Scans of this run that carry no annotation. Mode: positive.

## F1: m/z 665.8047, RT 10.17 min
| m/z | rel. int. |
|---|---|
| 505.344 | 52 |
| 504.335 | 57 |
| 496.337 | 42 |
| 475.316 | 91 |
| 467.815 | 42 |
| 467.317 | 61 |
| 463.296 | 35 |
| 447.302 | 62 |
| 446.793 | 39 |
| 446.292 | 50 |
| 438.298 | 43 |
| 417.273 | 44 |
| 409.770 | 36 |
| 409.275 | 74 |
| 405.257 | 36 |
| 389.256 | 88 |
| 347.212 | 78 |
| 233.179 | 44 |
| 191.133 | 35 |
| 175.137 | 40 |
| 117.093 | 100 |
| 115.078 | 39 |

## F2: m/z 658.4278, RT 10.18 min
| m/z | rel. int. |
|---|---|
| 658.427 | 100 |
| 622.406 | 1 |
| 621.396 | 1 |
| 563.360 | 2 |
| 525.341 | 1 |
| 505.321 | 2 |
| 477.294 | 1 |
| 453.779 | 1 |
| 447.280 | 2 |
| 438.273 | 1 |
| 429.270 | 1 |
| 424.260 | 1 |
| 419.252 | 1 |
| 409.257 | 2 |
| 395.241 | 1 |
| 389.242 | 1 |
| 380.231 | 1 |
| 366.225 | 1 |
| 361.212 | 1 |
| 175.129 | 1 |
| 117.088 | 2 |
| 108.083 | 1 |

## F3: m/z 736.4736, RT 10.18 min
| m/z | rel. int. |
|---|---|
| 736.474 | 100 |
| 696.926 | 1 |
| 688.108 | 2 |
| 687.774 | 1 |
| 687.448 | 1 |
| 679.438 | 1 |
| 653.401 | 1 |
| 621.396 | 1 |
| 512.810 | 1 |
| 505.320 | 1 |
| 483.294 | 1 |
| 482.802 | 1 |
| 461.278 | 1 |
| 447.285 | 1 |
| 446.268 | 2 |
| 429.271 | 1 |
| 402.246 | 1 |
| 177.106 | 1 |
| 175.128 | 1 |
| 133.082 | 1 |
| 117.086 | 1 |
| 115.072 | 1 |

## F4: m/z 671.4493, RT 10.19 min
| m/z | rel. int. |
|---|---|
| 668.423 | 46 |
| 637.395 | 42 |
| 621.398 | 70 |
| 563.360 | 80 |
| 521.315 | 57 |
| 505.319 | 52 |
| 504.817 | 46 |
| 504.311 | 58 |
| 475.294 | 67 |
| 463.273 | 47 |
| 460.288 | 43 |
| 447.280 | 100 |
| 446.774 | 46 |
| 446.275 | 66 |
| 417.253 | 91 |
| 409.255 | 71 |
| 405.237 | 43 |
| 389.239 | 81 |
| 388.231 | 46 |
| 380.237 | 68 |
| 359.213 | 50 |
| 117.087 | 63 |

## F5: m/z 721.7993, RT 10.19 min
| m/z | rel. int. |
|---|---|
| 721.799 | 100 |
| 719.453 | 1 |
| 702.453 | 1 |
| 686.172 | 1 |
| 673.772 | 1 |
| 673.433 | 4 |
| 673.103 | 3 |
| 672.763 | 3 |
| 579.354 | 1 |
| 504.310 | 1 |
| 482.300 | 1 |
| 477.287 | 2 |
| 432.265 | 1 |
| 424.259 | 1 |
| 419.245 | 2 |
| 417.252 | 1 |
| 405.235 | 1 |
| 395.239 | 1 |
| 233.171 | 1 |
| 117.086 | 3 |
| 108.083 | 2 |
| 87.042 | 2 |

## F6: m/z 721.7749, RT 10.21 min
| m/z | rel. int. |
|---|---|
| 721.775 | 100 |
| 695.410 | 1 |
| 673.745 | 1 |
| 673.412 | 3 |
| 673.076 | 2 |
| 672.741 | 2 |
| 563.346 | 1 |
| 548.320 | 1 |
| 533.308 | 1 |
| 497.282 | 1 |
| 477.273 | 1 |
| 447.255 | 1 |
| 446.259 | 1 |
| 432.247 | 1 |
| 419.234 | 1 |
| 405.222 | 1 |
| 395.229 | 1 |
| 361.196 | 1 |
| 175.121 | 1 |
| 157.113 | 1 |
| 133.077 | 1 |
| 117.084 | 1 |

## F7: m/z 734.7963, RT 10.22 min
| m/z | rel. int. |
|---|---|
| 732.101 | 32 |
| 731.771 | 76 |
| 731.435 | 69 |
| 731.103 | 100 |
| 687.750 | 44 |
| 687.414 | 28 |
| 679.414 | 30 |
| 621.381 | 34 |
| 563.339 | 35 |
| 541.312 | 36 |
| 505.307 | 41 |
| 454.258 | 41 |
| 447.266 | 39 |
| 432.238 | 28 |
| 425.736 | 26 |
| 425.236 | 33 |
| 409.243 | 42 |
| 389.227 | 61 |
| 233.160 | 25 |
| 133.078 | 32 |
| 117.083 | 38 |
| 115.068 | 27 |

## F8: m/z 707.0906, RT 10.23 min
| m/z | rel. int. |
|---|---|
| 707.091 | 100 |
| 679.416 | 1 |
| 675.641 | 2 |
| 659.062 | 1 |
| 658.732 | 3 |
| 658.398 | 3 |
| 658.061 | 2 |
| 593.344 | 1 |
| 482.272 | 2 |
| 477.271 | 1 |
| 453.263 | 1 |
| 439.746 | 1 |
| 424.740 | 1 |
| 424.239 | 2 |
| 410.227 | 1 |
| 389.222 | 2 |
| 373.193 | 1 |
| 333.159 | 1 |
| 233.156 | 1 |
| 117.082 | 1 |
| 115.067 | 1 |
| 99.074 | 1 |

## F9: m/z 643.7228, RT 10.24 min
| m/z | rel. int. |
|---|---|
| 643.722 | 100 |
| 621.369 | 2 |
| 607.348 | 1 |
| 563.329 | 2 |
| 518.313 | 1 |
| 505.297 | 2 |
| 467.778 | 1 |
| 447.256 | 3 |
| 445.253 | 2 |
| 433.247 | 2 |
| 431.244 | 1 |
| 409.742 | 1 |
| 402.233 | 2 |
| 389.226 | 3 |
| 373.206 | 2 |
| 361.190 | 1 |
| 331.183 | 1 |
| 186.109 | 1 |
| 157.110 | 2 |
| 117.081 | 2 |
| 115.068 | 2 |
| 108.078 | 2 |

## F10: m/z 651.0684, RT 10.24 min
| m/z | rel. int. |
|---|---|
| 482.780 | 56 |
| 477.264 | 47 |
| 467.778 | 50 |
| 453.760 | 51 |
| 453.259 | 83 |
| 447.261 | 55 |
| 438.255 | 51 |
| 424.238 | 82 |
| 419.233 | 98 |
| 409.238 | 100 |
| 402.226 | 45 |
| 395.220 | 63 |
| 389.221 | 89 |
| 380.722 | 46 |
| 380.215 | 65 |
| 375.210 | 49 |
| 371.214 | 46 |
| 366.206 | 77 |
| 361.192 | 45 |
| 351.199 | 43 |
| 313.176 | 54 |
| 117.083 | 76 |

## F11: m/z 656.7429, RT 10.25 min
| m/z | rel. int. |
|---|---|
| 651.382 | 56 |
| 621.369 | 50 |
| 593.344 | 59 |
| 563.336 | 58 |
| 535.308 | 48 |
| 505.296 | 58 |
| 496.298 | 43 |
| 482.779 | 52 |
| 482.279 | 55 |
| 453.258 | 42 |
| 448.263 | 43 |
| 447.260 | 100 |
| 438.254 | 50 |
| 431.245 | 43 |
| 424.743 | 46 |
| 424.240 | 40 |
| 409.237 | 69 |
| 389.221 | 61 |
| 233.160 | 41 |
| 172.095 | 49 |
| 117.083 | 70 |
| 108.077 | 41 |

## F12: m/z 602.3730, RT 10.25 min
| m/z | rel. int. |
|---|---|
| 563.335 | 51 |
| 505.295 | 68 |
| 503.275 | 43 |
| 496.792 | 53 |
| 467.772 | 77 |
| 467.275 | 94 |
| 448.266 | 45 |
| 447.261 | 88 |
| 438.762 | 52 |
| 438.250 | 85 |
| 410.244 | 40 |
| 409.742 | 77 |
| 409.236 | 57 |
| 390.230 | 38 |
| 389.224 | 100 |
| 380.719 | 39 |
| 380.221 | 42 |
| 371.216 | 46 |
| 313.183 | 41 |
| 233.156 | 58 |
| 186.110 | 42 |
| 117.083 | 41 |

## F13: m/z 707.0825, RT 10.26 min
| m/z | rel. int. |
|---|---|
| 707.083 | 100 |
| 704.387 | 1 |
| 682.380 | 1 |
| 681.386 | 1 |
| 659.054 | 1 |
| 658.724 | 1 |
| 658.048 | 1 |
| 563.324 | 1 |
| 526.295 | 1 |
| 505.292 | 1 |
| 497.778 | 1 |
| 482.277 | 1 |
| 468.257 | 1 |
| 447.254 | 1 |
| 446.249 | 1 |
| 438.244 | 1 |
| 431.242 | 1 |
| 424.233 | 1 |
| 410.222 | 1 |
| 409.229 | 1 |
| 389.215 | 1 |
| 117.079 | 1 |

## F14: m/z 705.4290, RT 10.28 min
| m/z | rel. int. |
|---|---|
| 702.738 | 38 |
| 702.408 | 69 |
| 702.075 | 64 |
| 701.737 | 63 |
| 658.717 | 48 |
| 658.389 | 54 |
| 658.053 | 100 |
| 563.330 | 45 |
| 554.319 | 35 |
| 505.290 | 58 |
| 496.784 | 39 |
| 468.263 | 59 |
| 447.252 | 47 |
| 439.237 | 41 |
| 417.227 | 33 |
| 410.226 | 36 |
| 409.233 | 34 |
| 389.217 | 48 |
| 381.203 | 38 |
| 331.177 | 35 |
| 175.118 | 39 |
| 117.080 | 34 |

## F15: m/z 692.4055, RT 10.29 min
| m/z | rel. int. |
|---|---|
| 692.405 | 100 |
| 644.372 | 2 |
| 644.039 | 2 |
| 643.716 | 1 |
| 643.373 | 1 |
| 621.352 | 1 |
| 591.339 | 1 |
| 505.289 | 2 |
| 475.259 | 1 |
| 463.247 | 1 |
| 460.254 | 1 |
| 447.251 | 1 |
| 446.748 | 1 |
| 433.237 | 2 |
| 409.228 | 1 |
| 389.216 | 2 |
| 361.181 | 1 |
| 255.131 | 1 |
| 157.109 | 1 |
| 117.080 | 3 |
| 115.065 | 2 |
| 87.036 | 1 |

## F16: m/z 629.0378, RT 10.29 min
| m/z | rel. int. |
|---|---|
| 629.037 | 100 |
| 627.353 | 2 |
| 621.357 | 1 |
| 583.842 | 1 |
| 563.325 | 3 |
| 554.317 | 1 |
| 505.288 | 3 |
| 503.277 | 1 |
| 496.287 | 2 |
| 467.263 | 1 |
| 448.255 | 3 |
| 447.252 | 3 |
| 445.241 | 1 |
| 438.248 | 2 |
| 409.226 | 1 |
| 389.216 | 3 |
| 351.189 | 1 |
| 177.111 | 1 |
| 175.120 | 1 |
| 117.080 | 2 |
| 108.077 | 3 |
| 87.035 | 1 |

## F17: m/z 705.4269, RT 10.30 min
| m/z | rel. int. |
|---|---|
| 702.402 | 64 |
| 702.070 | 82 |
| 701.739 | 88 |
| 681.377 | 79 |
| 679.398 | 79 |
| 658.387 | 65 |
| 621.361 | 62 |
| 563.321 | 56 |
| 526.292 | 50 |
| 505.285 | 98 |
| 496.282 | 52 |
| 468.760 | 48 |
| 468.262 | 54 |
| 467.259 | 69 |
| 447.248 | 100 |
| 438.248 | 60 |
| 410.222 | 80 |
| 409.228 | 48 |
| 389.217 | 65 |
| 380.213 | 77 |
| 313.170 | 47 |
| 117.081 | 52 |

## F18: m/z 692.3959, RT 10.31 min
| m/z | rel. int. |
|---|---|
| 692.396 | 100 |
| 679.385 | 1 |
| 644.702 | 1 |
| 644.038 | 1 |
| 643.370 | 1 |
| 621.355 | 1 |
| 505.283 | 1 |
| 504.276 | 1 |
| 489.266 | 1 |
| 467.264 | 1 |
| 447.245 | 1 |
| 446.237 | 1 |
| 431.226 | 1 |
| 419.216 | 1 |
| 417.215 | 1 |
| 409.223 | 1 |
| 405.201 | 1 |
| 389.207 | 1 |
| 371.201 | 1 |
| 366.186 | 1 |
| 175.115 | 1 |
| 117.079 | 1 |

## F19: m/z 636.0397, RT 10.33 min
| m/z | rel. int. |
|---|---|
| 547.298 | 50 |
| 505.284 | 43 |
| 489.271 | 58 |
| 467.261 | 48 |
| 460.757 | 42 |
| 460.249 | 56 |
| 447.243 | 56 |
| 438.745 | 38 |
| 438.240 | 47 |
| 433.230 | 60 |
| 431.235 | 97 |
| 409.227 | 38 |
| 402.218 | 50 |
| 389.209 | 100 |
| 380.707 | 51 |
| 380.206 | 40 |
| 375.195 | 63 |
| 373.697 | 54 |
| 373.199 | 63 |
| 331.175 | 39 |
| 313.168 | 38 |
| 117.079 | 92 |

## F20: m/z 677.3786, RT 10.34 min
| m/z | rel. int. |
|---|---|
| 677.379 | 100 |
| 675.611 | 3 |
| 675.371 | 2 |
| 675.115 | 3 |
| 674.865 | 3 |
| 629.684 | 2 |
| 629.354 | 2 |
| 629.019 | 2 |
| 628.684 | 2 |
| 622.350 | 2 |
| 563.313 | 2 |
| 505.276 | 1 |
| 477.252 | 1 |
| 447.240 | 2 |
| 438.240 | 1 |
| 409.216 | 2 |
| 380.201 | 2 |
| 375.187 | 1 |
| 361.177 | 1 |
| 331.171 | 1 |
| 175.113 | 1 |
| 108.072 | 2 |

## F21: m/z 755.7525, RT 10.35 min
| m/z | rel. int. |
|---|---|
| 755.753 | 100 |
| 739.396 | 1 |
| 725.387 | 1 |
| 709.388 | 2 |
| 708.064 | 2 |
| 707.724 | 2 |
| 707.391 | 6 |
| 707.059 | 7 |
| 706.724 | 6 |
| 701.364 | 2 |
| 692.717 | 1 |
| 692.381 | 2 |
| 591.327 | 1 |
| 562.305 | 2 |
| 536.298 | 1 |
| 477.244 | 2 |
| 453.235 | 2 |
| 449.220 | 1 |
| 410.206 | 1 |
| 175.114 | 1 |
| 157.105 | 2 |
| 115.063 | 1 |

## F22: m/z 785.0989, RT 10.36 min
| m/z | rel. int. |
|---|---|
| 785.100 | 100 |
| 742.063 | 2 |
| 741.745 | 2 |
| 741.411 | 3 |
| 741.078 | 10 |
| 740.740 | 6 |
| 737.424 | 2 |
| 736.400 | 4 |
| 707.056 | 3 |
| 692.720 | 4 |
| 692.372 | 3 |
| 692.052 | 3 |
| 665.366 | 2 |
| 625.303 | 2 |
| 556.795 | 3 |
| 498.250 | 2 |
| 447.233 | 2 |
| 440.714 | 2 |
| 411.696 | 2 |
| 411.194 | 2 |
| 409.220 | 2 |
| 217.105 | 2 |

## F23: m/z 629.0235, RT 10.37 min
| m/z | rel. int. |
|---|---|
| 629.024 | 100 |
| 622.351 | 1 |
| 621.348 | 2 |
| 563.312 | 2 |
| 525.288 | 1 |
| 505.276 | 2 |
| 496.774 | 1 |
| 496.271 | 1 |
| 467.757 | 1 |
| 467.256 | 1 |
| 448.246 | 1 |
| 447.242 | 2 |
| 438.236 | 1 |
| 409.721 | 1 |
| 409.221 | 1 |
| 389.206 | 2 |
| 380.204 | 1 |
| 351.185 | 1 |
| 331.174 | 1 |
| 313.165 | 1 |
| 197.092 | 1 |
| 117.078 | 1 |

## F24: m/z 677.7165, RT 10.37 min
| m/z | rel. int. |
|---|---|
| 677.716 | 100 |
| 675.354 | 1 |
| 675.111 | 1 |
| 674.865 | 1 |
| 629.022 | 1 |
| 628.691 | 1 |
| 511.273 | 1 |
| 505.277 | 1 |
| 482.761 | 1 |
| 482.260 | 1 |
| 453.240 | 1 |
| 447.242 | 1 |
| 438.240 | 1 |
| 424.226 | 1 |
| 419.210 | 1 |
| 395.206 | 1 |
| 389.208 | 1 |
| 380.209 | 1 |
| 371.204 | 1 |
| 361.176 | 1 |
| 175.112 | 1 |
| 117.079 | 1 |

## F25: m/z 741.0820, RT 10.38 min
| m/z | rel. int. |
|---|---|
| 741.082 | 100 |
| 721.738 | 1 |
| 709.386 | 1 |
| 693.057 | 2 |
| 692.721 | 5 |
| 692.387 | 6 |
| 692.053 | 4 |
| 677.712 | 2 |
| 677.373 | 2 |
| 651.356 | 1 |
| 489.261 | 1 |
| 453.752 | 1 |
| 446.226 | 1 |
| 438.238 | 1 |
| 424.225 | 1 |
| 419.213 | 2 |
| 417.720 | 1 |
| 417.221 | 1 |
| 405.201 | 1 |
| 389.208 | 1 |
| 175.119 | 1 |
| 117.077 | 1 |

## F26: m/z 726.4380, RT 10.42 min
| m/z | rel. int. |
|---|---|
| 726.437 | 100 |
| 724.874 | 1 |
| 724.427 | 1 |
| 706.755 | 1 |
| 679.409 | 1 |
| 678.412 | 3 |
| 678.074 | 5 |
| 677.742 | 8 |
| 677.401 | 4 |
| 593.347 | 1 |
| 540.311 | 1 |
| 526.311 | 1 |
| 491.281 | 1 |
| 463.258 | 1 |
| 447.257 | 1 |
| 419.229 | 1 |
| 389.224 | 2 |
| 255.139 | 1 |
| 175.121 | 1 |
| 115.067 | 2 |
| 108.077 | 1 |
| 87.041 | 1 |

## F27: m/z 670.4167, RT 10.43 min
| m/z | rel. int. |
|---|---|
| 628.718 | 49 |
| 540.312 | 26 |
| 511.298 | 55 |
| 496.295 | 34 |
| 482.278 | 41 |
| 477.268 | 35 |
| 467.271 | 52 |
| 453.257 | 100 |
| 447.263 | 30 |
| 438.254 | 47 |
| 424.243 | 37 |
| 419.232 | 50 |
| 409.741 | 28 |
| 409.239 | 49 |
| 402.230 | 27 |
| 395.225 | 37 |
| 366.205 | 34 |
| 361.192 | 34 |
| 313.179 | 35 |
| 186.109 | 32 |
| 175.123 | 31 |
| 117.082 | 38 |

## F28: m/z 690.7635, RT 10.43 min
| m/z | rel. int. |
|---|---|
| 688.663 | 22 |
| 688.069 | 33 |
| 687.914 | 30 |
| 687.738 | 47 |
| 687.405 | 100 |
| 687.070 | 67 |
| 679.414 | 38 |
| 653.371 | 20 |
| 621.374 | 20 |
| 525.315 | 22 |
| 505.299 | 27 |
| 447.257 | 20 |
| 446.247 | 29 |
| 409.228 | 22 |
| 389.222 | 28 |
| 388.711 | 19 |
| 313.172 | 27 |
| 175.119 | 20 |
| 157.111 | 21 |
| 117.080 | 24 |

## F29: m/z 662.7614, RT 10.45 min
| m/z | rel. int. |
|---|---|
| 662.763 | 100 |
| 621.398 | 1 |
| 607.384 | 1 |
| 563.357 | 1 |
| 549.341 | 1 |
| 505.323 | 1 |
| 496.814 | 1 |
| 491.302 | 1 |
| 489.807 | 1 |
| 467.295 | 1 |
| 460.287 | 1 |
| 448.276 | 1 |
| 447.281 | 2 |
| 438.274 | 1 |
| 433.266 | 1 |
| 431.764 | 2 |
| 431.264 | 2 |
| 409.256 | 1 |
| 402.247 | 2 |
| 389.240 | 2 |
| 117.088 | 1 |
| 99.075 | 1 |

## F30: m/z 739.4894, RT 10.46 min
| m/z | rel. int. |
|---|---|
| 737.478 | 45 |
| 736.795 | 57 |
| 736.473 | 65 |
| 736.130 | 100 |
| 735.803 | 100 |
| 692.441 | 57 |
| 692.106 | 51 |
| 679.443 | 59 |
| 621.398 | 46 |
| 577.357 | 42 |
| 548.328 | 41 |
| 525.331 | 42 |
| 519.308 | 52 |
| 490.297 | 50 |
| 467.300 | 56 |
| 438.270 | 48 |
| 432.255 | 48 |
| 409.253 | 48 |
| 403.235 | 50 |
| 389.236 | 47 |
| 374.213 | 57 |
| 233.169 | 40 |

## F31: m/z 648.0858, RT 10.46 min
| m/z | rel. int. |
|---|---|
| 648.086 | 100 |
| 646.155 | 2 |
| 645.900 | 2 |
| 643.453 | 2 |
| 629.401 | 3 |
| 629.077 | 4 |
| 628.740 | 4 |
| 621.395 | 2 |
| 563.360 | 2 |
| 505.316 | 4 |
| 447.280 | 5 |
| 438.272 | 3 |
| 410.248 | 2 |
| 409.255 | 3 |
| 389.238 | 2 |
| 380.231 | 2 |
| 371.228 | 2 |
| 343.207 | 2 |
| 331.201 | 3 |
| 157.103 | 2 |
| 117.084 | 4 |
| 99.078 | 2 |

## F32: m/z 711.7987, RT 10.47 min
| m/z | rel. int. |
|---|---|
| 711.800 | 100 |
| 709.729 | 1 |
| 709.133 | 2 |
| 708.463 | 1 |
| 679.445 | 3 |
| 664.431 | 1 |
| 664.109 | 2 |
| 663.773 | 3 |
| 663.434 | 6 |
| 663.100 | 8 |
| 662.763 | 3 |
| 505.327 | 2 |
| 496.321 | 2 |
| 468.305 | 1 |
| 467.297 | 2 |
| 447.279 | 1 |
| 446.275 | 2 |
| 424.258 | 2 |
| 417.255 | 2 |
| 388.236 | 2 |
| 380.233 | 2 |
| 359.213 | 2 |

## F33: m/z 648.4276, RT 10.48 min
| m/z | rel. int. |
|---|---|
| 648.428 | 100 |
| 645.668 | 2 |
| 629.411 | 2 |
| 628.743 | 2 |
| 621.407 | 2 |
| 563.368 | 2 |
| 525.837 | 2 |
| 505.324 | 3 |
| 496.317 | 2 |
| 467.800 | 3 |
| 467.292 | 2 |
| 447.282 | 2 |
| 438.277 | 3 |
| 409.257 | 5 |
| 389.245 | 4 |
| 380.742 | 3 |
| 380.235 | 2 |
| 322.200 | 2 |
| 313.189 | 2 |
| 233.168 | 2 |
| 175.130 | 3 |
| 117.088 | 4 |

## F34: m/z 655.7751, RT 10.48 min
| m/z | rel. int. |
|---|---|
| 547.349 | 51 |
| 491.305 | 54 |
| 490.306 | 63 |
| 489.812 | 63 |
| 489.313 | 100 |
| 467.298 | 84 |
| 460.294 | 75 |
| 447.284 | 87 |
| 438.279 | 60 |
| 433.267 | 79 |
| 431.271 | 99 |
| 409.258 | 76 |
| 402.754 | 54 |
| 402.250 | 58 |
| 389.244 | 77 |
| 380.237 | 60 |
| 375.227 | 68 |
| 371.231 | 51 |
| 351.215 | 50 |
| 313.189 | 48 |
| 175.131 | 48 |
| 117.088 | 77 |

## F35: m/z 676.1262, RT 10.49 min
| m/z | rel. int. |
|---|---|
| 656.926 | 57 |
| 656.667 | 46 |
| 651.423 | 67 |
| 629.413 | 70 |
| 629.083 | 63 |
| 628.745 | 60 |
| 563.358 | 55 |
| 540.851 | 57 |
| 511.325 | 60 |
| 505.324 | 89 |
| 453.793 | 72 |
| 453.283 | 100 |
| 447.282 | 83 |
| 438.287 | 47 |
| 424.261 | 77 |
| 419.257 | 52 |
| 409.263 | 88 |
| 395.250 | 59 |
| 389.246 | 57 |
| 366.221 | 47 |

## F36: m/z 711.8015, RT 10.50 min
| m/z | rel. int. |
|---|---|
| 711.802 | 100 |
| 710.225 | 1 |
| 709.459 | 2 |
| 663.770 | 2 |
| 663.435 | 2 |
| 663.106 | 3 |
| 662.771 | 2 |
| 648.420 | 1 |
| 637.395 | 1 |
| 563.364 | 1 |
| 505.322 | 1 |
| 504.318 | 1 |
| 496.317 | 1 |
| 482.300 | 1 |
| 447.286 | 1 |
| 438.780 | 1 |
| 419.255 | 1 |
| 417.258 | 1 |
| 409.760 | 1 |
| 389.243 | 1 |
| 388.233 | 1 |
| 117.089 | 1 |

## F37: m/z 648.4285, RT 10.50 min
| m/z | rel. int. |
|---|---|
| 648.429 | 100 |
| 645.916 | 1 |
| 645.659 | 1 |
| 645.412 | 2 |
| 621.411 | 1 |
| 563.369 | 2 |
| 525.339 | 2 |
| 505.323 | 2 |
| 496.320 | 1 |
| 467.299 | 2 |
| 447.284 | 2 |
| 438.783 | 1 |
| 438.283 | 1 |
| 409.257 | 3 |
| 389.244 | 2 |
| 380.240 | 2 |
| 351.221 | 1 |
| 342.215 | 1 |
| 331.206 | 1 |
| 313.190 | 1 |
| 255.154 | 1 |
| 117.088 | 2 |

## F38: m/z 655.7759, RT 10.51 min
| m/z | rel. int. |
|---|---|
| 505.323 | 53 |
| 496.317 | 66 |
| 491.314 | 55 |
| 489.815 | 44 |
| 489.306 | 49 |
| 467.803 | 49 |
| 467.297 | 65 |
| 460.291 | 100 |
| 447.284 | 79 |
| 438.281 | 53 |
| 433.267 | 66 |
| 431.773 | 62 |
| 431.271 | 43 |
| 409.261 | 62 |
| 402.250 | 66 |
| 389.243 | 74 |
| 380.238 | 44 |
| 375.226 | 55 |
| 373.231 | 59 |
| 351.217 | 46 |
| 197.111 | 42 |
| 117.088 | 62 |

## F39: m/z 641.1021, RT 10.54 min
| m/z | rel. int. |
|---|---|
| 563.368 | 39 |
| 554.360 | 37 |
| 525.839 | 35 |
| 525.341 | 41 |
| 505.327 | 49 |
| 496.314 | 61 |
| 467.302 | 32 |
| 447.284 | 100 |
| 438.780 | 50 |
| 438.280 | 70 |
| 409.761 | 52 |
| 409.259 | 97 |
| 389.245 | 81 |
| 380.742 | 42 |
| 380.240 | 85 |
| 371.233 | 38 |
| 351.218 | 37 |
| 331.201 | 39 |
| 313.195 | 40 |
| 233.170 | 31 |
| 157.103 | 31 |
| 117.088 | 50 |

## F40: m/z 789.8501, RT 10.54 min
| m/z | rel. int. |
|---|---|
| 789.849 | 100 |
| 755.474 | 3 |
| 746.156 | 4 |
| 741.799 | 4 |
| 741.489 | 5 |
| 741.152 | 5 |
| 740.820 | 5 |
| 726.817 | 2 |
| 726.480 | 6 |
| 726.143 | 3 |
| 711.805 | 5 |
| 711.476 | 4 |
| 708.448 | 3 |
| 697.447 | 5 |
| 697.121 | 4 |
| 696.797 | 3 |
| 648.081 | 3 |
| 621.391 | 4 |
| 504.322 | 3 |
| 496.317 | 3 |
| 438.278 | 3 |
| 177.112 | 3 |

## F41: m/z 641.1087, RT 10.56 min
| m/z | rel. int. |
|---|---|
| 554.361 | 39 |
| 525.348 | 38 |
| 505.331 | 34 |
| 496.828 | 41 |
| 496.327 | 54 |
| 467.805 | 40 |
| 467.306 | 62 |
| 447.288 | 99 |
| 438.283 | 89 |
| 409.766 | 37 |
| 409.264 | 100 |
| 389.246 | 92 |
| 380.242 | 71 |
| 371.240 | 40 |
| 351.725 | 33 |
| 351.221 | 39 |
| 331.210 | 36 |
| 322.199 | 39 |
| 313.196 | 47 |
| 233.173 | 34 |
| 175.131 | 45 |
| 117.090 | 43 |

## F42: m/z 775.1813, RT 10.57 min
| m/z | rel. int. |
|---|---|
| 775.183 | 100 |
| 727.488 | 3 |
| 727.150 | 4 |
| 726.820 | 5 |
| 726.484 | 9 |
| 726.148 | 4 |
| 711.817 | 4 |
| 711.464 | 5 |
| 697.456 | 3 |
| 697.139 | 2 |
| 696.791 | 3 |
| 663.094 | 2 |
| 662.760 | 2 |
| 648.769 | 2 |
| 584.369 | 2 |
| 556.351 | 2 |
| 454.279 | 2 |
| 447.285 | 2 |
| 395.246 | 2 |
| 367.225 | 2 |
| 359.214 | 2 |
| 115.074 | 2 |

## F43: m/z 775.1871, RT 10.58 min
| m/z | rel. int. |
|---|---|
| 775.188 | 100 |
| 727.158 | 2 |
| 726.825 | 2 |
| 726.491 | 4 |
| 726.149 | 2 |
| 711.810 | 2 |
| 711.490 | 3 |
| 697.475 | 2 |
| 697.135 | 2 |
| 607.396 | 2 |
| 599.397 | 2 |
| 541.342 | 2 |
| 512.334 | 2 |
| 496.329 | 2 |
| 483.306 | 2 |
| 467.310 | 2 |
| 461.285 | 3 |
| 445.280 | 2 |
| 419.274 | 2 |
| 417.270 | 2 |
| 402.268 | 2 |
| 144.077 | 2 |

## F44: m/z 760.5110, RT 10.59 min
| m/z | rel. int. |
|---|---|
| 760.512 | 100 |
| 757.505 | 2 |
| 712.818 | 3 |
| 712.487 | 5 |
| 712.143 | 5 |
| 711.808 | 10 |
| 711.479 | 11 |
| 709.490 | 2 |
| 696.800 | 4 |
| 648.437 | 2 |
| 648.103 | 3 |
| 606.413 | 2 |
| 563.381 | 2 |
| 540.362 | 3 |
| 482.316 | 2 |
| 475.310 | 3 |
| 461.290 | 2 |
| 432.272 | 2 |
| 424.276 | 2 |
| 419.262 | 2 |
| 165.104 | 2 |
| 133.086 | 2 |

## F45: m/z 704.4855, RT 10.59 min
| m/z | rel. int. |
|---|---|
| 702.132 | 24 |
| 682.458 | 22 |
| 682.137 | 27 |
| 663.114 | 22 |
| 662.784 | 20 |
| 648.773 | 46 |
| 648.437 | 100 |
| 648.107 | 53 |
| 563.379 | 20 |
| 504.324 | 21 |
| 496.331 | 29 |
| 475.806 | 22 |
| 467.305 | 20 |
| 446.786 | 21 |
| 446.283 | 22 |
| 438.285 | 23 |
| 409.270 | 21 |
| 405.248 | 24 |
| 389.250 | 40 |
| 371.241 | 23 |
| 351.227 | 21 |
| 117.090 | 21 |

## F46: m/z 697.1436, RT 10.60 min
| m/z | rel. int. |
|---|---|
| 697.145 | 100 |
| 679.465 | 1 |
| 649.118 | 1 |
| 648.779 | 1 |
| 648.446 | 1 |
| 593.401 | 1 |
| 511.343 | 1 |
| 482.314 | 2 |
| 477.306 | 1 |
| 467.310 | 1 |
| 460.303 | 1 |
| 453.296 | 1 |
| 447.296 | 2 |
| 438.287 | 1 |
| 431.287 | 1 |
| 424.275 | 1 |
| 409.270 | 1 |
| 395.759 | 1 |
| 395.253 | 1 |
| 389.252 | 1 |
| 380.752 | 1 |
| 361.222 | 1 |

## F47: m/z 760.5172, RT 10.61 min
| m/z | rel. int. |
|---|---|
| 760.516 | 100 |
| 712.478 | 2 |
| 712.155 | 3 |
| 711.822 | 4 |
| 711.486 | 2 |
| 697.146 | 2 |
| 696.808 | 2 |
| 665.448 | 1 |
| 648.442 | 3 |
| 648.106 | 2 |
| 526.350 | 1 |
| 519.336 | 2 |
| 504.325 | 1 |
| 496.828 | 1 |
| 475.298 | 2 |
| 461.290 | 1 |
| 447.292 | 2 |
| 389.255 | 1 |
| 381.240 | 1 |
| 177.114 | 2 |
| 165.101 | 1 |
| 117.090 | 2 |

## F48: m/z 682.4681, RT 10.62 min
| m/z | rel. int. |
|---|---|
| 682.468 | 100 |
| 680.476 | 2 |
| 679.458 | 2 |
| 678.711 | 2 |
| 663.445 | 2 |
| 663.114 | 2 |
| 621.425 | 2 |
| 563.384 | 1 |
| 549.361 | 1 |
| 506.333 | 1 |
| 489.315 | 2 |
| 467.311 | 2 |
| 460.306 | 2 |
| 447.297 | 2 |
| 438.788 | 2 |
| 438.286 | 2 |
| 431.277 | 2 |
| 409.773 | 2 |
| 402.758 | 1 |
| 375.234 | 2 |
| 373.238 | 2 |
| 117.091 | 2 |

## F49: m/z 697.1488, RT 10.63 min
| m/z | rel. int. |
|---|---|
| 697.149 | 100 |
| 693.465 | 1 |
| 679.469 | 1 |
| 651.435 | 1 |
| 649.117 | 1 |
| 648.785 | 1 |
| 648.448 | 1 |
| 563.382 | 1 |
| 505.337 | 1 |
| 489.330 | 1 |
| 482.822 | 1 |
| 482.318 | 1 |
| 453.298 | 1 |
| 447.299 | 1 |
| 438.293 | 1 |
| 424.282 | 1 |
| 409.272 | 1 |
| 389.256 | 1 |
| 380.250 | 1 |
| 371.243 | 1 |
| 351.228 | 1 |
| 331.215 | 1 |

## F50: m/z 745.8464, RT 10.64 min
| m/z | rel. int. |
|---|---|
| 745.848 | 100 |
| 726.830 | 1 |
| 698.151 | 2 |
| 697.811 | 3 |
| 697.483 | 5 |
| 697.146 | 7 |
| 696.815 | 6 |
| 682.473 | 1 |
| 682.139 | 2 |
| 681.444 | 1 |
| 679.471 | 1 |
| 505.339 | 1 |
| 496.826 | 1 |
| 477.314 | 1 |
| 453.291 | 1 |
| 431.796 | 1 |
| 423.269 | 1 |
| 417.271 | 1 |
| 409.270 | 1 |
| 391.230 | 1 |
| 381.239 | 1 |
| 99.081 | 1 |

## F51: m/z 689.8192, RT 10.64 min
| m/z | rel. int. |
|---|---|
| 688.221 | 41 |
| 648.785 | 41 |
| 648.447 | 89 |
| 648.112 | 87 |
| 569.385 | 45 |
| 540.362 | 41 |
| 496.337 | 43 |
| 482.317 | 100 |
| 467.312 | 50 |
| 453.797 | 47 |
| 453.301 | 52 |
| 438.292 | 54 |
| 424.775 | 44 |
| 424.274 | 77 |
| 409.273 | 58 |
| 395.252 | 65 |
| 389.259 | 59 |
| 380.253 | 46 |
| 373.237 | 44 |
| 313.203 | 45 |
| 175.136 | 45 |
| 117.092 | 67 |

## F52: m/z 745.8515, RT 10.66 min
| m/z | rel. int. |
|---|---|
| 745.852 | 100 |
| 698.160 | 1 |
| 697.814 | 2 |
| 697.487 | 6 |
| 697.156 | 5 |
| 696.819 | 4 |
| 667.479 | 1 |
| 621.430 | 1 |
| 555.374 | 1 |
| 547.379 | 1 |
| 535.353 | 1 |
| 505.341 | 2 |
| 468.302 | 2 |
| 449.283 | 2 |
| 447.302 | 1 |
| 439.288 | 1 |
| 438.292 | 2 |
| 410.271 | 1 |
| 389.257 | 1 |
| 381.247 | 1 |
| 117.094 | 1 |
| 99.082 | 1 |

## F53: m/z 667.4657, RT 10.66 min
| m/z | rel. int. |
|---|---|
| 667.465 | 100 |
| 663.473 | 2 |
| 648.776 | 2 |
| 648.452 | 4 |
| 648.121 | 5 |
| 621.430 | 3 |
| 563.390 | 2 |
| 554.360 | 2 |
| 525.371 | 2 |
| 505.346 | 3 |
| 503.327 | 2 |
| 487.342 | 2 |
| 467.820 | 2 |
| 467.311 | 2 |
| 447.302 | 5 |
| 438.799 | 2 |
| 438.295 | 3 |
| 409.280 | 3 |
| 389.258 | 3 |
| 226.952 | 2 |
| 175.136 | 2 |
| 117.094 | 2 |

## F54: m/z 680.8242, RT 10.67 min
| m/z | rel. int. |
|---|---|
| 678.702 | 62 |
| 621.434 | 100 |
| 563.388 | 67 |
| 554.378 | 61 |
| 547.876 | 62 |
| 505.345 | 59 |
| 491.327 | 58 |
| 460.308 | 58 |
| 447.298 | 99 |
| 438.796 | 53 |
| 433.286 | 62 |
| 431.793 | 55 |
| 431.294 | 61 |
| 409.277 | 76 |
| 402.769 | 55 |
| 402.267 | 96 |
| 389.259 | 90 |
| 375.241 | 78 |
| 373.748 | 60 |
| 373.245 | 81 |
| 313.205 | 55 |
| 175.136 | 53 |

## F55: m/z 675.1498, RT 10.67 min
| m/z | rel. int. |
|---|---|
| 576.391 | 66 |
| 547.370 | 70 |
| 525.867 | 55 |
| 525.363 | 67 |
| 518.858 | 57 |
| 518.353 | 72 |
| 505.343 | 67 |
| 496.839 | 55 |
| 489.329 | 83 |
| 467.819 | 58 |
| 467.314 | 58 |
| 460.308 | 67 |
| 447.300 | 100 |
| 438.797 | 54 |
| 438.297 | 80 |
| 433.287 | 63 |
| 431.289 | 79 |
| 402.266 | 66 |
| 389.261 | 75 |
| 380.251 | 60 |
| 373.243 | 68 |
| 117.093 | 52 |

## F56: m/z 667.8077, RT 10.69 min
| m/z | rel. int. |
|---|---|
| 667.807 | 100 |
| 665.959 | 1 |
| 648.451 | 2 |
| 648.127 | 3 |
| 621.435 | 1 |
| 563.392 | 2 |
| 525.363 | 1 |
| 505.348 | 3 |
| 467.822 | 1 |
| 467.322 | 1 |
| 448.313 | 1 |
| 447.307 | 2 |
| 438.799 | 1 |
| 438.298 | 2 |
| 409.277 | 2 |
| 389.260 | 2 |
| 380.256 | 1 |
| 313.207 | 1 |
| 273.196 | 1 |
| 233.183 | 1 |
| 117.094 | 1 |
| 99.082 | 1 |

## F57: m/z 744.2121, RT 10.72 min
| m/z | rel. int. |
|---|---|
| 741.520 | 52 |
| 741.188 | 74 |
| 740.857 | 73 |
| 740.513 | 100 |
| 737.531 | 69 |
| 697.822 | 54 |
| 696.830 | 77 |
| 682.475 | 53 |
| 613.423 | 69 |
| 584.400 | 55 |
| 526.360 | 65 |
| 468.313 | 52 |
| 467.333 | 57 |
| 447.307 | 75 |
| 438.806 | 60 |
| 438.302 | 94 |
| 431.292 | 86 |
| 409.284 | 59 |
| 389.265 | 54 |
| 352.226 | 55 |
| 175.141 | 54 |
| 115.077 | 56 |

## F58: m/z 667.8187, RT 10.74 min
| m/z | rel. int. |
|---|---|
| 667.819 | 100 |
| 621.447 | 1 |
| 583.417 | 1 |
| 563.402 | 1 |
| 525.373 | 1 |
| 505.357 | 2 |
| 496.850 | 1 |
| 496.351 | 1 |
| 467.833 | 1 |
| 467.331 | 1 |
| 448.316 | 1 |
| 447.311 | 1 |
| 438.308 | 2 |
| 409.787 | 1 |
| 409.286 | 1 |
| 389.269 | 1 |
| 380.262 | 1 |
| 371.256 | 1 |
| 331.223 | 1 |
| 186.131 | 1 |
| 175.142 | 1 |
| 117.096 | 1 |

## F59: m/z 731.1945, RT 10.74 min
| m/z | rel. int. |
|---|---|
| 731.195 | 100 |
| 723.525 | 1 |
| 683.503 | 1 |
| 683.160 | 2 |
| 682.830 | 2 |
| 682.493 | 3 |
| 682.156 | 2 |
| 533.375 | 1 |
| 521.359 | 1 |
| 505.355 | 1 |
| 504.850 | 1 |
| 475.324 | 1 |
| 467.329 | 1 |
| 463.311 | 1 |
| 453.823 | 1 |
| 447.314 | 2 |
| 446.310 | 1 |
| 424.288 | 1 |
| 417.285 | 1 |
| 409.284 | 1 |
| 347.216 | 1 |
| 330.216 | 1 |

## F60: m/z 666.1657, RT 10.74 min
| m/z | rel. int. |
|---|---|
| 621.448 | 85 |
| 564.403 | 32 |
| 563.401 | 57 |
| 525.878 | 35 |
| 525.373 | 40 |
| 505.356 | 86 |
| 496.855 | 39 |
| 496.348 | 54 |
| 487.345 | 32 |
| 467.331 | 75 |
| 447.312 | 100 |
| 438.806 | 33 |
| 438.308 | 78 |
| 429.298 | 40 |
| 409.787 | 38 |
| 409.285 | 82 |
| 389.269 | 92 |
| 380.263 | 38 |
| 351.241 | 31 |
| 331.228 | 36 |
| 244.176 | 31 |
| 186.133 | 44 |

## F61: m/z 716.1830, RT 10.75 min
| m/z | rel. int. |
|---|---|
| 716.183 | 100 |
| 696.831 | 1 |
| 668.822 | 2 |
| 668.482 | 7 |
| 668.151 | 8 |
| 667.818 | 10 |
| 667.484 | 6 |
| 619.435 | 1 |
| 563.400 | 2 |
| 511.355 | 2 |
| 510.351 | 1 |
| 482.342 | 1 |
| 467.835 | 1 |
| 467.328 | 3 |
| 453.814 | 2 |
| 453.314 | 2 |
| 447.315 | 2 |
| 438.309 | 1 |
| 389.269 | 1 |
| 375.252 | 1 |
| 331.223 | 2 |
| 117.098 | 2 |

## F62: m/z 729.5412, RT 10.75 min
| m/z | rel. int. |
|---|---|
| 726.521 | 32 |
| 683.162 | 29 |
| 682.825 | 90 |
| 682.495 | 97 |
| 682.160 | 100 |
| 533.371 | 22 |
| 505.358 | 27 |
| 504.353 | 21 |
| 475.324 | 27 |
| 467.333 | 23 |
| 463.312 | 22 |
| 447.310 | 18 |
| 446.308 | 29 |
| 438.810 | 20 |
| 438.308 | 48 |
| 417.281 | 36 |
| 409.286 | 23 |
| 402.272 | 22 |
| 388.258 | 27 |
| 380.265 | 23 |
| 313.210 | 25 |
| 117.096 | 38 |

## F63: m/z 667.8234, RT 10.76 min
| m/z | rel. int. |
|---|---|
| 667.824 | 100 |
| 621.447 | 1 |
| 583.917 | 1 |
| 563.406 | 1 |
| 525.376 | 1 |
| 505.359 | 1 |
| 496.859 | 1 |
| 496.357 | 1 |
| 467.835 | 1 |
| 467.331 | 1 |
| 447.314 | 2 |
| 438.814 | 1 |
| 438.312 | 1 |
| 409.790 | 1 |
| 409.286 | 1 |
| 389.271 | 1 |
| 380.763 | 1 |
| 380.264 | 1 |
| 371.260 | 1 |
| 351.241 | 1 |
| 313.213 | 1 |
| 117.096 | 1 |

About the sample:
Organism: Mus musculus
Acquired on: maXis
Time: d1 before treatment
Treatment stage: Pre-treatment
Treatment: 2FL in drinking water
Method: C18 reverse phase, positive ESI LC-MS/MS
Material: feces
Accession: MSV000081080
